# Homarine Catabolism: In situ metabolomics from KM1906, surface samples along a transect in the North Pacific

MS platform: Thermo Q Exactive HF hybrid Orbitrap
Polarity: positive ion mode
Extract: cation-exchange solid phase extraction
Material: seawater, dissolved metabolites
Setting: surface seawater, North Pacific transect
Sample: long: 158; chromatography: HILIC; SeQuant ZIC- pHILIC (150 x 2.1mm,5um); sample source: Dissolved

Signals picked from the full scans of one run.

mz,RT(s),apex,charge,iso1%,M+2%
101.108,444,4.4e4,-,-,-
93.045,444,3.7e4,-,-,-
289.248,444,3.2e4,-,-,-
181.122,444,3.2e4,-,-,-
212.033,444,3.0e4,-,-,-
191.164,444,2.8e4,-,-,-
142.080,445,6.5e4,-,-,-
313.996,445,5.7e4,-,-,-
150.964,445,3.4e4,-,-,-
82.066,445,2.7e4,-,-,-
175.071,446,6.9e4,-,-,-
120.056,446,6.7e4,-,-,-
123.056,446,5.6e4,-,-,-
430.058,446,4.0e4,-,-,-
108.081,446,3.5e4,-,-,-
195.088,446,3.3e4,-,-,-
469.938,446,3.2e4,-,-,-
151.112,446,2.7e4,-,-,-
153.091,446,2.4e4,-,-,-
239.128,446,2.4e4,-,-,-
151.096,446,2.3e4,-,-,-
354.051,447,7.5e4,-,-,-
86.097,447,5.3e4,-,-,-
329.280,447,5.1e4,-,-,-
69.045,447,5.1e4,-,-,-
127.087,447,4.0e4,-,-,-
187.126,447,3.4e4,-,-,-
104.968,447,3.2e4,-,-,-
708.511,447,2.7e4,-,-,-
123.041,447,2.7e4,-,-,-
242.045,447,2.6e4,-,-,-
140.107,447,2.6e4,-,-,-
84.081,447,2.5e4,-,-,-
73.077,448,6.8e4,-,-,-
103.087,448,5.5e4,-,-,-
239.064,448,4.7e4,-,-,-
84.057,448,4.2e4,-,-,-
227.288,448,4.1e4,-,-,-
382.130,448,4.0e4,-,-,-
112.087,448,3.9e4,-,-,-
171.138,448,3.6e4,-,-,-
107.061,448,3.2e4,-,-,-
97.051,448,2.7e4,-,-,-
520.355,448,2.0e4,-,-,-
106.066,448,1.8e4,-,-,-
91.051,448,3.7e4,-,-,-
141.066,449,4.5e4,-,-,-
211.108,449,3.6e4,-,-,-
84.058,449,3.2e4,-,-,-
157.097,449,2.6e4,-,-,-
182.153,449,2.5e4,-,-,-
445.165,449,2.4e4,-,-,-
220.133,450,8.3e4,-,-,-
96.045,450,7.1e4,-,-,-
111.044,450,6.0e4,-,-,-
164.136,450,3.5e4,-,-,-
251.223,450,3.3e4,-,-,-
106.053,450,3.2e4,-,-,-
332.185,450,2.5e4,-,-,-
240.951,450,2.5e4,-,-,-
78.956,450,2.0e4,-,-,-
126.104,451,7.4e4,-,-,-
97.040,451,6.8e4,-,-,-
226.180,451,5.8e4,-,-,-
354.099,451,4.9e4,-,-,-
335.978,451,4.2e4,-,-,-
304.248,451,2.7e4,-,-,-
288.290,451,2.1e4,-,-,-
157.170,451,1.9e4,-,-,-
117.754,452,4.1e4,-,-,-
384.358,452,2.7e4,-,-,-
183.169,452,2.2e4,-,-,-
118.420,453,3.8e4,-,-,-
139.112,453,2.6e4,-,-,-
101.079,454,2.8e4,-,-,-
209.043,454,2.6e4,-,-,-
128.143,454,2.2e4,-,-,-
96.056,455,6.0e4,-,-,-
105.034,455,1.9e4,-,-,-
143.107,455,1.8e4,-,-,-
117.111,455,1.7e4,-,-,-
148.039,456,1.9e4,-,-,-
128.107,457,2.4e4,-,-,-
80.948,457,2.2e4,-,-,-
193.134,457,2.1e4,-,-,-
314.147,457,2.0e4,-,-,-
227.201,457,1.9e4,-,-,-
140.143,458,2.7e4,-,-,-
71.050,459,2.5e4,-,-,-
680.480,459,2.1e4,-,-,-
144.077,459,1.8e4,-,-,-
146.081,460,8.5e4,-,-,-
135.055,460,4.8e4,-,-,-
191.139,460,3.0e4,-,-,-
174.112,460,2.5e4,-,-,-
342.107,460,2.5e4,-,-,-
75.094,460,2.3e4,-,-,-
202.180,460,2.2e4,-,-,-
556.842,460,2.0e4,-,-,-
112.112,460,1.8e4,-,-,-
166.107,460,1.7e4,-,-,-
106.066,460,1.7e4,-,-,-
126.092,460,1.6e4,-,-,-
156.991,461,2.7e4,-,-,-
186.149,461,2.2e4,-,-,-
230.175,461,1.7e4,-,-,-
126.074,461,1.6e4,-,-,-
82.066,461,1.6e4,-,-,-
142.080,461,5.8e4,-,-,-
112.040,461,5.0e4,-,-,-
98.091,461,3.0e4,-,-,-
324.217,461,2.2e4,-,-,-
208.181,461,2.2e4,-,-,-
122.060,461,1.9e4,-,-,-
140.082,461,1.9e4,-,-,-
199.084,461,1.8e4,-,-,-
234.918,461,1.8e4,-,-,-
89.060,461,1.6e4,-,-,-
170.154,461,1.5e4,-,-,-
188.128,461,1.5e4,-,-,-
109.040,462,2.6e4,-,-,-
122.071,462,2.2e4,-,-,-
128.143,462,1.9e4,-,-,-
316.188,463,3.7e4,-,-,-
100.051,463,3.3e4,-,-,-
115.076,463,2.0e4,-,-,-
142.061,463,1.6e4,-,-,-
92.071,463,1.6e4,-,-,-
127.050,464,6.6e4,-,-,-
130.065,464,1.6e4,-,-,-
243.055,466,2.0e4,-,-,-
397.916,466,2.0e4,-,-,-
198.149,466,1.9e4,-,-,-
179.064,466,1.6e4,-,-,-
137.107,466,1.6e4,-,-,-
141.034,467,3.1e4,-,-,-
378.862,467,2.3e4,-,-,-
416.373,467,1.8e4,-,-,-
211.097,467,1.7e4,-,-,-
316.285,467,1.6e4,-,-,-
105.069,467,1.6e4,-,-,-
473.897,467,1.5e4,-,-,-
167.056,468,6.5e4,-,-,-
430.024,468,1.7e4,-,-,-
93.138,469,4.4e4,-,-,-
416.847,469,2.3e4,-,-,-
228.123,469,1.7e4,-,-,-
216.066,470,3.4e4,-,-,-
180.102,470,1.6e4,-,-,-
273.076,470,1.6e4,-,-,-
243.207,471,2.1e4,-,-,-
137.130,471,1.6e4,-,-,-
97.017,472,4.6e4,-,-,-
240.918,472,2.5e4,-,-,-
116.053,472,2.1e4,-,-,-
202.107,472,1.6e4,-,-,-
98.060,472,1.6e4,-,-,-
138.136,473,4.6e4,-,-,-
98.090,473,2.1e4,-,-,-
166.975,473,2.1e4,-,-,-
295.058,473,2.0e4,-,-,-
130.123,473,1.7e4,-,-,-
160.181,473,1.5e4,-,-,-
97.065,474,2.3e4,-,-,-
252.080,474,1.8e4,-,-,-
319.055,474,1.5e4,-,-,-
230.098,475,2.6e4,-,-,-
343.154,475,1.8e4,-,-,-
192.092,475,1.6e4,-,-,-
216.159,475,1.5e4,-,-,-
115.046,475,4.1e4,-,-,-
125.096,475,2.0e4,-,-,-
147.066,477,1.7e4,-,-,-
390.964,479,1.6e4,-,-,-
121.101,480,1.7e4,-,-,-
340.348,480,1.5e4,-,-,-
110.060,481,2.2e4,-,-,-
286.212,481,1.6e4,-,-,-
188.948,481,1.6e4,-,-,-
113.060,482,1.8e4,-,-,-
183.149,482,1.7e4,-,-,-
180.982,483,1.7e4,-,-,-
234.134,484,1.6e4,-,-,-
168.065,485,2.4e4,-,-,-
324.217,485,2.3e4,-,-,-
208.170,485,1.8e4,-,-,-
289.248,485,1.8e4,-,-,-
366.373,485,1.5e4,-,-,-
155.154,486,3.5e4,-,-,-
142.080,486,3.0e4,-,-,-
708.512,486,1.8e4,-,-,-
164.971,486,1.6e4,-,-,-
439.891,486,1.6e4,-,-,-
227.212,486,1.5e4,-,-,-
246.243,486,1.5e4,-,-,-
520.355,486,1.5e4,-,-,-
244.264,487,2.0e4,-,-,-
196.080,487,2.0e4,-,-,-
479.865,487,1.6e4,-,-,-
266.100,487,1.5e4,-,-,-
352.909,488,2.2e4,-,-,-
149.971,488,1.6e4,-,-,-
337.983,489,4.2e4,-,-,-
159.076,489,2.3e4,-,-,-
140.871,489,1.5e4,-,-,-
107.061,490,3.4e4,-,-,-
165.924,490,3.1e4,-,-,-
167.922,490,2.9e4,-,-,-
106.065,490,2.3e4,-,-,-
138.091,490,1.5e4,-,-,-
318.939,490,1.5e4,-,-,-
96.033,490,1.5e4,-,-,-
342.107,490,1.5e4,-,-,-
96.045,491,8.3e4,-,-,-
96.056,491,6.3e4,-,-,-
85.051,491,5.2e4,-,-,-
120.056,491,5.1e4,-,-,-
69.045,491,4.3e4,-,-,-
113.046,491,3.3e4,-,-,-
123.055,491,3.1e4,-,-,-
136.062,491,2.1e4,-,-,-
131.045,491,1.9e4,-,-,-
229.031,491,1.7e4,-,-,-
170.118,491,1.7e4,-,-,-
126.074,491,1.5e4,-,-,-
84.081,492,2.5e4,-,-,-
158.097,492,1.8e4,-,-,-
227.200,492,1.8e4,-,-,-
170.154,492,1.6e4,-,-,-
227.283,492,1.6e4,-,-,-
207.049,493,3.4e4,-,-,-
198.128,493,1.7e4,-,-,-
70.041,494,2.7e4,-,-,-
130.123,494,2.5e4,-,-,-
144.081,494,2.4e4,-,-,-
109.076,494,2.0e4,-,-,-
313.176,494,1.8e4,-,-,-
318.028,494,1.8e4,-,-,-
335.986,495,3.5e4,-,-,-
128.144,495,1.7e4,-,-,-
191.111,496,6.2e4,-,-,-
198.149,496,2.4e4,-,-,-
134.081,496,2.2e4,-,-,-
143.107,496,1.9e4,-,-,-
182.048,497,2.5e4,-,-,-
98.090,497,1.8e4,-,-,-
115.087,497,1.5e4,-,-,-
117.066,498,2.9e4,-,-,-
117.102,498,2.5e4,-,-,-
73.040,498,2.2e4,-,-,-
183.102,498,1.9e4,-,-,-
107.049,499,3.8e4,-,-,-
243.207,499,1.8e4,-,-,-
355.934,499,1.6e4,-,-,-
222.112,500,3.1e4,-,-,-
243.055,500,2.0e4,-,-,-
185.092,501,3.1e4,-,-,-
185.117,501,1.6e4,-,-,-
340.348,502,2.3e4,-,-,-
222.950,502,2.2e4,-,-,-
108.045,502,1.7e4,-,-,-
105.043,502,4.7e4,-,-,-
151.097,502,2.1e4,-,-,-
188.128,502,2.0e4,-,-,-
188.948,502,1.7e4,-,-,-
142.996,502,1.5e4,-,-,-
165.139,502,1.5e4,-,-,-
132.066,502,1.5e4,-,-,-
166.050,503,4.4e4,-,-,-
112.040,503,3.6e4,-,-,-
420.332,503,2.5e4,-,-,-
230.065,503,2.0e4,-,-,-
154.086,503,2.0e4,-,-,-
156.038,503,1.9e4,-,-,-
185.076,503,1.8e4,-,-,-
168.158,503,1.6e4,-,-,-
164.045,503,1.5e4,-,-,-
162.112,504,5.4e4,-,-,-
186.197,504,2.4e4,-,-,-
114.055,504,2.3e4,-,-,-
680.480,504,1.9e4,-,-,-
98.090,504,1.8e4,-,-,-
153.077,504,1.6e4,-,-,-
144.063,504,1.6e4,-,-,-
399.346,504,1.6e4,-,-,-
164.092,504,1.5e4,-,-,-
66.035,505,2.1e4,-,-,-
93.070,505,1.5e4,-,-,-
258.117,506,3.6e4,-,-,-
138.028,506,3.4e4,-,-,-
154.057,507,5.4e4,-,-,-
218.062,507,4.2e4,-,-,-
212.212,507,4.1e4,-,-,-
185.154,507,1.6e4,-,-,-
208.181,507,1.5e4,-,-,-
152.057,508,4.5e4,-,-,-
230.048,508,2.7e4,-,-,-
276.128,508,2.2e4,-,-,-
202.144,508,1.8e4,-,-,-
89.060,508,1.5e4,-,-,-
116.053,508,1.5e4,-,-,-
156.051,509,3.3e4,-,-,-
141.091,509,2.4e4,-,-,-
314.147,509,2.0e4,-,-,-
192.138,509,1.6e4,-,-,-
88.022,509,1.5e4,-,-,-
193.010,510,4.1e4,-,-,-
106.075,510,2.3e4,-,-,-
157.097,510,2.1e4,-,-,-
122.060,510,2.1e4,-,-,-
228.143,510,2.1e4,-,-,-
185.165,510,2.0e4,-,-,-
142.086,510,1.8e4,-,-,-
113.060,510,1.6e4,-,-,-
144.077,510,1.6e4,-,-,-
166.975,511,2.1e4,-,-,-
304.175,511,1.8e4,-,-,-
117.139,512,2.5e4,-,-,-
199.018,512,2.3e4,-,-,-
234.134,512,1.6e4,-,-,-
148.097,513,3.6e4,-,-,-
129.102,513,2.1e4,-,-,-
158.081,513,1.9e4,-,-,-
148.039,513,1.6e4,-,-,-
194.997,513,1.6e4,-,-,-
166.086,513,1.6e4,-,-,-
144.927,514,3.6e4,-,-,-
71.050,514,2.1e4,-,-,-
204.114,514,2.0e4,-,-,-
105.068,514,1.8e4,-,-,-
131.162,514,1.6e4,-,-,-
143.081,515,1.7e4,-,-,-
136.076,515,1.7e4,-,-,-
140.082,515,1.7e4,-,-,-
125.130,515,7.8e4,-,-,-
200.968,515,2.3e4,-,-,-
536.165,515,2.3e4,-,-,-
139.075,515,1.7e4,-,-,-
212.165,515,1.6e4,-,-,-
235.081,516,6.1e4,-,-,-
170.100,516,4.8e4,-,-,-
212.033,516,3.4e4,-,-,-
236.149,516,2.8e4,-,-,-
79.125,516,2.7e4,-,-,-
120.066,516,2.0e4,-,-,-
145.985,516,1.7e4,-,-,-
473.897,516,1.5e4,-,-,-
360.180,517,2.4e4,-,-,-
211.097,517,2.2e4,-,-,-
188.128,517,2.0e4,-,-,-
188.027,517,1.9e4,-,-,-
222.950,517,1.7e4,-,-,-
150.128,517,1.6e4,-,-,-
78.956,517,1.6e4,-,-,-
160.097,518,6.7e4,-,-,-
165.058,518,3.7e4,-,-,-
107.967,518,3.5e4,-,-,-
285.200,518,1.9e4,-,-,-
430.024,518,1.9e4,-,-,-
109.065,518,1.8e4,-,-,-
244.264,518,1.7e4,-,-,-
173.092,518,1.7e4,-,-,-
167.057,519,4.4e4,-,-,-
180.102,519,3.0e4,-,-,-
116.127,519,2.8e4,-,-,-
395.920,519,2.5e4,-,-,-
479.865,519,1.9e4,-,-,-
356.279,519,1.8e4,-,-,-
358.877,519,1.5e4,-,-,-
324.217,521,1.8e4,-,-,-
477.869,522,1.6e4,-,-,-
154.050,523,7.1e4,-,-,-
168.946,523,3.0e4,-,-,-
142.080,523,2.5e4,-,-,-
396.395,523,2.1e4,-,-,-
266.100,523,1.9e4,-,-,-
174.112,523,1.8e4,-,-,-
213.094,523,1.8e4,-,-,-
115.076,523,1.7e4,-,-,-
143.107,523,1.5e4,-,-,-
300.885,524,4.1e4,-,-,-
186.953,524,3.9e4,-,-,-
256.059,524,2.8e4,-,-,-
556.842,524,2.5e4,-,-,-
397.916,524,2.1e4,-,-,-
113.060,524,1.8e4,-,-,-
456.883,524,1.7e4,-,-,-
176.139,525,2.9e4,-,-,-
475.893,525,2.1e4,-,-,-
438.829,525,1.9e4,-,-,-
416.373,525,1.6e4,-,-,-
200.071,526,1.9e4,-,-,-
147.080,526,1.5e4,-,-,-
240.918,527,3.3e4,-,-,-
155.118,527,2.0e4,-,-,-
218.936,528,6.5e4,-,-,-
180.984,528,6.2e4,-,-,-
338.870,528,3.5e4,-,-,-
137.984,528,1.8e4,-,-,-
366.373,528,1.5e4,-,-,-
